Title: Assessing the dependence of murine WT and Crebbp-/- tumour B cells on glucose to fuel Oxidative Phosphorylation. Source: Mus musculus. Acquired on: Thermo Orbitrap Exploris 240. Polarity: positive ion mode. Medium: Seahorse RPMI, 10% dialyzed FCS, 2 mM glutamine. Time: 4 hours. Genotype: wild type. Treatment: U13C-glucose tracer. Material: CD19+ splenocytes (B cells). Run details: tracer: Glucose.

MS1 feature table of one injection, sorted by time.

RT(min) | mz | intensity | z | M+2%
8.45 | 438.067 | 4.8e5 | 1 | -
8.45 | 156.027 | 2.1e5 | - | -
8.45 | 516.117 | 1.7e5 | 1 | -
8.45 | 345.133 | 1.1e5 | - | -
8.45 | 267.082 | 7.6e4 | - | -
8.45 | 311.034 | 7.2e4 | - | -
8.45 | 290.072 | 6.2e4 | - | -
8.45 | 367.102 | 5.4e4 | - | -
8.45 | 311.046 | 4.5e4 | - | -
8.46 | 389.097 | 2.1e5 | 1 | -
8.46 | 460.049 | 1.5e5 | - | -
8.46 | 333.028 | 1.3e5 | - | -
8.46 | 137.055 | 1.3e5 | - | -
8.46 | 297.588 | 1.0e5 | - | -
8.46 | 482.031 | 6.7e4 | - | -
8.46 | 367.115 | 5.5e4 | - | -
8.46 | 231.029 | 5.5e4 | - | -
8.46 | 112.076 | 4.4e4 | - | -
8.46 | 144.066 | 4.0e4 | - | -
8.48 | 327.012 | 2.5e5 | - | -
8.48 | 538.099 | 9.3e4 | - | -
8.48 | 179.012 | 4.7e4 | - | -
8.48 | 240.171 | 4.4e4 | - | -
8.48 | 384.115 | 4.3e4 | - | -
8.48 | 214.021 | 4.0e4 | - | -
8.49 | 190.107 | 4.0e5 | - | -
8.49 | 164.143 | 3.4e5 | - | -
8.49 | 126.103 | 6.5e4 | - | -
8.51 | 245.113 | 9.8e4 | - | -
8.51 | 254.045 | 7.5e4 | - | -
8.51 | 318.177 | 7.2e4 | - | -
8.52 | 213.018 | 3.0e5 | - | -
8.52 | 358.122 | 2.4e5 | - | -
8.52 | 336.140 | 1.7e5 | - | -
8.52 | 235.000 | 1.5e5 | - | -
8.52 | 424.106 | 4.0e4 | - | -
8.55 | 405.062 | 5.2e4 | - | -
8.57 | 199.990 | 6.2e4 | - | -
8.57 | 233.966 | 4.8e4 | - | -
8.57 | 360.181 | 4.0e4 | - | -
8.58 | 245.074 | 7.0e4 | - | -
8.60 | 95.061 | 7.8e5 | - | -
8.60 | 450.158 | 6.7e4 | - | -
8.65 | 123.040 | 7.7e4 | - | -
8.65 | 434.039 | 4.8e4 | - | -
8.66 | 205.082 | 5.8e4 | - | -
8.68 | 489.115 | 1.0e5 | - | -
8.69 | 401.151 | 4.8e4 | - | -
8.69 | 565.096 | 4.0e4 | - | -
8.71 | 231.098 | 1.8e5 | - | -
8.71 | 261.121 | 1.3e5 | 1 | -
8.71 | 560.079 | 4.9e4 | - | -
8.73 | 405.200 | 4.7e5 | - | -
8.74 | 399.145 | 7.7e5 | - | -
8.74 | 404.161 | 3.1e5 | 1 | -
8.74 | 406.691 | 6.8e4 | - | -
8.76 | 502.728 | 5.2e4 | - | -
8.76 | 275.091 | 4.8e4 | - | -
8.77 | 92.071 | 8.6e4 | - | -
8.77 | 238.107 | 7.8e4 | - | -
8.77 | 410.179 | 4.3e4 | - | -
8.77 | 158.154 | 4.2e4 | - | -
8.77 | 191.066 | 4.2e4 | - | -
8.79 | 377.146 | 8.0e4 | - | -
8.79 | 325.043 | 6.1e4 | - | -
8.79 | 461.130 | 4.8e4 | - | -
8.80 | 193.095 | 1.8e5 | - | -
8.80 | 400.148 | 1.3e5 | - | -
8.80 | 406.203 | 1.1e5 | - | -
8.80 | 636.091 | 9.1e4 | - | -
8.80 | 263.013 | 8.1e4 | - | -
8.80 | 421.174 | 7.3e4 | - | -
8.80 | 209.069 | 6.1e4 | - | -
8.80 | 631.136 | 5.8e4 | - | -
8.80 | 401.140 | 5.4e4 | - | -
8.82 | 614.109 | 2.2e5 | 1 | 15
8.82 | 608.089 | 2.1e5 | 1 | 13
8.82 | 613.106 | 1.1e5 | - | -
8.82 | 619.126 | 9.4e4 | - | -
8.82 | 630.071 | 8.1e4 | - | -
8.82 | 202.922 | 7.3e4 | - | -
8.82 | 335.158 | 7.0e4 | - | -
8.82 | 166.975 | 6.3e4 | - | -
8.82 | 641.108 | 4.8e4 | - | -
8.82 | 866.607 | 4.3e4 | - | -
8.82 | 372.190 | 4.3e4 | - | -
8.84 | 291.069 | 2.4e5 | - | -
8.84 | 137.984 | 7.4e4 | - | -
8.84 | 171.959 | 5.9e4 | - | -
8.84 | 212.108 | 5.3e4 | - | -
8.84 | 652.054 | 4.9e4 | - | -
8.84 | 625.116 | 4.5e4 | - | -
8.85 | 241.031 | 3.5e5 | - | -
8.85 | 212.043 | 8.6e4 | - | -
8.85 | 611.099 | 4.4e4 | - | -
8.87 | 97.991 | 4.3e5 | - | -
8.87 | 406.189 | 1.9e5 | - | -
8.87 | 256.059 | 6.2e4 | - | -
8.88 | 159.088 | 3.8e5 | - | -
8.88 | 212.088 | 2.6e5 | - | -
8.88 | 356.006 | 7.4e4 | - | -
8.88 | 250.042 | 6.1e4 | - | -
8.88 | 263.031 | 5.2e4 | - | -
8.90 | 139.018 | 3.1e5 | - | -
8.90 | 290.035 | 1.9e5 | - | -
8.90 | 241.049 | 1.5e5 | - | -
8.90 | 96.957 | 1.5e5 | - | -
8.90 | 212.033 | 7.6e4 | - | -
8.90 | 582.273 | 6.8e4 | - | -
8.90 | 212.139 | 5.1e4 | - | -
8.90 | 331.202 | 4.6e4 | - | -
8.91 | 128.954 | 9.1e4 | - | -
8.91 | 400.888 | 5.5e4 | - | -
8.91 | 296.052 | 4.5e4 | - | -
8.93 | 100.077 | 1.4e5 | - | -
8.93 | 304.937 | 4.0e4 | - | -
8.95 | 450.019 | 2.2e5 | - | -
8.95 | 162.929 | 1.2e5 | - | -
8.95 | 397.184 | 7.9e4 | 2 | -
8.95 | 472.001 | 5.4e4 | - | -
8.95 | 506.014 | 4.7e4 | - | -
8.96 | 433.054 | 2.9e5 | 1 | -
8.96 | 455.036 | 5.8e4 | - | -
8.99 | 241.948 | 6.1e4 | - | -
8.99 | 397.078 | 5.7e4 | - | -
8.99 | 207.972 | 5.2e4 | - | -
9.01 | 241.986 | 1.3e5 | - | -
9.01 | 219.966 | 1.1e5 | - | -
9.01 | 391.061 | 1.0e5 | - | -
9.01 | 511.734 | 6.7e4 | - | -
9.01 | 453.074 | 5.2e4 | - | -
9.01 | 591.038 | 5.1e4 | - | -
9.01 | 263.968 | 4.9e4 | - | -
9.02 | 95.061 | 7.7e5 | - | -
9.02 | 185.990 | 2.7e5 | - | -
9.02 | 342.974 | 1.4e5 | - | -
9.02 | 656.253 | 8.0e4 | - | -
9.02 | 532.080 | 6.4e4 | - | -
9.02 | 216.066 | 6.3e4 | - | -
9.02 | 398.970 | 4.2e4 | - | -
9.04 | 212.089 | 3.2e5 | - | -
9.04 | 221.000 | 3.2e5 | - | -
9.04 | 375.096 | 2.4e5 | 1 | -
9.04 | 364.994 | 1.8e5 | - | -
9.04 | 569.056 | 1.5e5 | - | -
9.04 | 461.139 | 1.3e5 | 1 | -
9.04 | 488.003 | 1.3e5 | - | -
9.04 | 516.115 | 1.2e5 | - | -
9.04 | 251.054 | 1.1e5 | - | -
9.04 | 635.153 | 8.3e4 | - | -
9.04 | 252.049 | 8.1e4 | - | -
9.04 | 362.019 | 7.8e4 | - | -
9.04 | 260.992 | 7.4e4 | - | -
9.04 | 212.052 | 7.0e4 | - | -
9.04 | 239.010 | 6.1e4 | - | -
9.04 | 728.085 | 5.1e4 | - | -
9.04 | 348.992 | 4.2e4 | - | -
9.04 | 446.986 | 4.2e4 | - | -
9.06 | 164.008 | 7.9e5 | - | -
9.06 | 343.012 | 3.5e5 | - | -
9.06 | 565.084 | 3.4e5 | - | -
9.06 | 220.004 | 3.3e5 | - | -
9.06 | 446.047 | 3.2e5 | - | -
9.06 | 466.021 | 2.8e5 | - | -
9.06 | 320.993 | 2.8e5 | - | -
9.06 | 327.009 | 2.7e5 | - | -
9.06 | 462.012 | 2.4e5 | - | -
9.06 | 494.133 | 2.3e5 | - | -
9.06 | 587.066 | 1.2e5 | - | -
9.06 | 706.103 | 1.2e5 | - | -
9.06 | 603.031 | 1.1e5 | - | -
9.06 | 607.040 | 1.0e5 | - | -
9.06 | 710.075 | 8.0e4 | - | -
9.06 | 262.026 | 7.9e4 | - | -
9.06 | 483.994 | 7.8e4 | - | -
9.06 | 468.029 | 7.8e4 | - | -
9.06 | 347.229 | 6.0e4 | - | -
9.06 | 205.022 | 5.1e4 | - | -
9.06 | 266.544 | 4.9e4 | - | -
9.06 | 657.135 | 4.2e4 | - | -
9.07 | 431.092 | 1.1e5 | - | -
9.07 | 574.073 | 5.6e4 | - | -
9.09 | 559.158 | 1.7e5 | - | -
9.09 | 418.969 | 1.3e5 | - | -
9.09 | 262.051 | 1.2e5 | - | -
9.09 | 545.987 | 1.2e5 | - | -
9.09 | 519.179 | 1.0e5 | - | -
9.09 | 444.961 | 9.0e4 | - | -
9.09 | 318.977 | 8.4e4 | - | -
9.09 | 564.175 | 5.2e4 | - | -
9.09 | 425.363 | 5.1e4 | - | -
9.09 | 310.087 | 4.6e4 | - | -
9.09 | 185.117 | 4.1e4 | - | -
9.10 | 161.107 | 6.2e5 | - | -
9.10 | 422.979 | 2.3e5 | - | -
9.10 | 639.125 | 2.3e5 | - | -
9.10 | 401.918 | 1.7e5 | - | -
9.10 | 375.927 | 1.1e5 | - | -
9.10 | 309.095 | 1.1e5 | - | -
9.10 | 283.967 | 9.7e4 | - | -
9.10 | 197.117 | 4.3e4 | - | -
9.12 | 379.936 | 4.0e5 | - | -
9.12 | 299.970 | 2.1e5 | - | -
9.12 | 473.904 | 1.4e5 | - | -
9.12 | 571.881 | 1.0e5 | - | -
9.12 | 261.985 | 9.4e4 | - | -
9.12 | 524.927 | 8.2e4 | - | -
9.12 | 600.922 | 8.2e4 | - | -
9.12 | 359.962 | 5.2e4 | - | -
9.12 | 212.053 | 4.7e4 | - | -
9.13 | 481.885 | 2.5e5 | - | -
9.13 | 502.945 | 2.3e5 | - | -
9.13 | 599.836 | 1.4e5 | - | -
9.13 | 557.880 | 1.0e5 | - | -
9.13 | 669.858 | 8.7e4 | - | -
9.13 | 443.943 | 7.5e4 | - | -
9.13 | 655.857 | 6.9e4 | - | -
9.13 | 120.966 | 6.4e4 | - | -
9.13 | 519.870 | 5.0e4 | - | -
9.13 | 457.927 | 4.3e4 | - | -
9.15 | 337.980 | 4.9e4 | - | -
9.16 | 212.099 | 4.9e5 | - | -
9.18 | 392.915 | 1.3e5 | - | -
9.18 | 116.011 | 1.3e5 | - | -
9.18 | 294.938 | 1.0e5 | - | -
9.18 | 213.988 | 4.3e4 | - | -
9.19 | 196.961 | 2.1e5 | - | -
9.19 | 400.901 | 1.9e5 | - | -
9.19 | 98.984 | 1.6e5 | - | -
9.19 | 507.918 | 9.8e4 | - | -
9.19 | 490.892 | 8.3e4 | - | -
9.19 | 311.965 | 7.7e4 | - | -
9.19 | 605.896 | 7.3e4 | - | -
9.19 | 588.869 | 6.7e4 | - | -
9.19 | 399.904 | 5.2e4 | - | -
9.19 | 703.872 | 4.8e4 | - | -
9.21 | 653.787 | 1.2e5 | - | -
9.21 | 409.942 | 8.3e4 | - | -
9.23 | 514.838 | 2.6e5 | - | -
9.23 | 531.864 | 1.9e5 | - | -
9.23 | 573.820 | 1.8e5 | - | -
9.23 | 556.794 | 1.5e5 | - | -
9.23 | 629.841 | 1.1e5 | - | -
9.23 | 658.742 | 9.4e4 | - | -
9.23 | 418.865 | 8.2e4 | - | -
9.23 | 636.760 | 4.2e4 | - | -
9.23 | 620.800 | 4.1e4 | - | -
9.24 | 336.894 | 6.9e5 | 1 | -
9.24 | 540.834 | 1.1e5 | - | -
9.24 | 612.814 | 7.4e4 | - | -
9.24 | 650.761 | 7.0e4 | - | -
9.24 | 710.791 | 5.4e4 | - | -
9.24 | 493.854 | 4.9e4 | - | -
9.26 | 654.771 | 2.8e5 | - | -
9.26 | 417.860 | 1.2e5 | - | -
9.26 | 418.857 | 8.4e4 | - | -
9.27 | 528.839 | 3.3e5 | - | -
9.27 | 727.819 | 6.0e4 | - | -
9.27 | 748.738 | 4.4e4 | - | -
9.29 | 626.816 | 1.4e5 | - | -
9.29 | 218.943 | 7.3e4 | - | -
9.29 | 811.730 | 4.5e4 | - | -
9.32 | 212.090 | 2.4e5 | - | -
9.32 | 414.897 | 1.1e5 | - | -
9.32 | 536.819 | 9.3e4 | - | -
9.32 | 476.827 | 8.7e4 | - | -
9.33 | 430.862 | 6.3e5 | - | -
9.33 | 353.921 | 2.0e5 | - | -
9.33 | 460.825 | 1.6e5 | - | -
9.33 | 578.776 | 1.3e5 | - | -
9.33 | 627.949 | 1.2e5 | - | -
9.35 | 414.884 | 1.6e5 | - | -
9.35 | 671.797 | 6.4e4 | - | -
9.37 | 447.068 | 2.4e5 | 1 | -
9.37 | 676.753 | 1.1e5 | - | -
9.38 | 324.059 | 7.8e4 | - | -
9.38 | 350.896 | 5.4e4 | - | -
9.38 | 206.139 | 4.9e4 | - | -
9.40 | 454.817 | 6.7e4 | - | -
9.40 | 631.150 | 6.5e4 | - | -
9.41 | 668.772 | 7.1e4 | - | -
9.43 | 634.797 | 6.3e4 | - | -
9.43 | 732.774 | 5.2e4 | - | -
9.44 | 212.089 | 2.4e5 | - | -
9.44 | 396.861 | 8.4e4 | - | -
9.44 | 534.856 | 4.2e4 | - | -
9.46 | 74.096 | 2.5e5 | - | -
9.46 | 570.795 | 1.6e5 | - | -
9.46 | 648.798 | 1.1e5 | - | -
9.46 | 649.930 | 8.0e4 | - | -
9.46 | 460.868 | 4.1e4 | - | -
9.47 | 358.876 | 3.0e5 | - | -
9.47 | 550.821 | 1.1e5 | - | -
9.49 | 194.085 | 5.9e5 | - | -
9.49 | 436.879 | 6.9e4 | - | -
9.49 | 520.834 | 4.1e4 | - | -
9.49 | 558.801 | 4.0e4 | - | -
9.50 | 170.129 | 4.3e4 | - | -
9.50 | 213.185 | 4.2e4 | - | -
9.50 | 746.775 | 3.9e4 | - | -
9.52 | 212.099 | 6.1e5 | - | -
9.52 | 338.902 | 7.2e4 | - | -
9.52 | 498.809 | 6.8e4 | - | -
9.54 | 98.071 | 3.9e5 | - | -
9.54 | 103.087 | 1.6e5 | - | -
9.54 | 124.087 | 1.0e5 | - | -
9.54 | 85.076 | 9.7e4 | - | -
9.54 | 338.342 | 6.6e4 | - | -
9.54 | 513.845 | 5.0e4 | - | -
9.55 | 410.026 | 5.7e4 | - | -
9.55 | 587.099 | 5.3e4 | - | -
9.57 | 194.085 | 6.6e5 | - | -
9.57 | 373.912 | 2.1e5 | - | -
9.57 | 452.844 | 1.8e5 | - | -
9.57 | 641.950 | 6.4e4 | - | -
9.57 | 148.060 | 4.2e4 | - | -
9.58 | 590.109 | 2.2e5 | 1 | 15
9.58 | 405.010 | 1.3e5 | - | -
9.58 | 595.126 | 1.2e5 | - | -
9.58 | 595.065 | 7.1e4 | - | -
9.58 | 123.092 | 4.0e4 | - | -
9.60 | 472.818 | 9.5e4 | - | -
9.60 | 416.873 | 6.2e4 | - | -
9.60 | 436.867 | 4.9e4 | - | -
9.61 | 332.885 | 1.9e5 | - | -
9.63 | 212.089 | 2.6e5 | - | -
9.63 | 690.754 | 5.6e4 | - | -
9.64 | 478.835 | 1.2e5 | - | -
9.66 | 380.858 | 1.9e5 | - | -
9.66 | 569.964 | 5.4e4 | - | -
9.68 | 275.935 | 2.7e5 | - | -
9.69 | 418.843 | 6.1e4 | - | -
9.69 | 357.934 | 4.8e4 | - | -
9.71 | 592.777 | 6.4e4 | - | -
9.71 | 500.817 | 4.1e4 | - | -
9.72 | 422.036 | 1.2e5 | - | -
9.72 | 332.054 | 1.0e5 | - | -
9.72 | 364.065 | 8.9e4 | - | -
9.72 | 201.112 | 5.3e4 | - | -
9.72 | 316.895 | 4.5e4 | - | -
9.72 | 360.884 | 4.4e4 | - | -
9.72 | 549.990 | 4.3e4 | - | -
9.74 | 212.086 | 9.8e4 | - | -
9.74 | 543.973 | 6.6e4 | - | -
9.75 | 427.053 | 7.0e4 | - | -
9.75 | 426.992 | 4.4e4 | - | -
9.75 | 427.095 | 4.2e4 | - | -
9.77 | 240.925 | 1.3e5 | - | -
9.78 | 212.138 | 4.7e4 | - | -
9.80 | 354.867 | 1.3e5 | - | -
9.80 | 572.803 | 4.9e4 | - | -
9.81 | 242.642 | 4.1e5 | 2 | -
9.81 | 105.110 | 2.4e5 | - | -
9.81 | 212.109 | 4.0e4 | - | -
9.83 | 175.133 | 4.2e4 | - | -
9.85 | 513.020 | 4.1e5 | 1 | 7
9.85 | 316.961 | 6.7e4 | - | -
9.85 | 605.980 | 5.4e4 | - | -
9.85 | 719.091 | 5.3e4 | - | -
9.85 | 591.946 | 4.7e4 | - | -
9.85 | 394.189 | 4.0e4 | - | -
9.86 | 194.085 | 7.5e5 | - | -
9.86 | 741.904 | 6.8e4 | - | -
9.86 | 489.998 | 6.1e4 | - | -
9.86 | 474.826 | 5.0e4 | - | -
9.86 | 570.999 | 4.1e4 | - | -
9.88 | 512.017 | 4.6e4 | - | -
9.88 | 206.619 | 4.0e4 | - | -
9.89 | 535.002 | 7.3e4 | - | -
9.89 | 823.596 | 6.4e4 | - | -
9.91 | 212.089 | 3.0e5 | - | -
9.91 | 529.985 | 2.4e5 | 1 | -
9.92 | 262.907 | 1.3e5 | - | -
9.92 | 510.009 | 9.4e4 | - | -
9.92 | 335.901 | 4.7e4 | - | -
9.94 | 136.062 | 2.0e5 | - | -
9.94 | 100.078 | 9.6e4 | - | -
9.94 | 529.973 | 5.0e4 | - | -
9.94 | 586.977 | 4.7e4 | - | -
9.94 | 206.138 | 4.3e4 | - | -
9.94 | 286.238 | 4.1e4 | - | -
9.94 | 458.861 | 4.0e4 | - | -
9.96 | 705.940 | 1.2e5 | - | -
9.96 | 384.221 | 1.2e5 | - | -
9.96 | 293.945 | 5.3e4 | - | -
9.96 | 643.928 | 4.7e4 | - | -
9.96 | 167.107 | 4.0e4 | - | -
9.97 | 217.107 | 4.1e4 | - | -
9.99 | 198.622 | 9.6e4 | - | -
9.99 | 415.868 | 7.4e4 | - | -
10.00 | 706.513 | 6.7e4 | - | -
10.00 | 706.656 | 5.0e4 | - | -
10.00 | 559.158 | 4.3e4 | - | -
10.02 | 212.089 | 2.6e5 | - | -
10.02 | 617.948 | 2.0e5 | - | -
10.02 | 452.013 | 7.4e4 | - | -
10.02 | 290.072 | 4.0e4 | - | -
10.05 | 618.450 | 7.2e4 | - | -
10.05 | 278.910 | 6.6e4 | - | -
10.05 | 430.853 | 4.1e4 | - | -
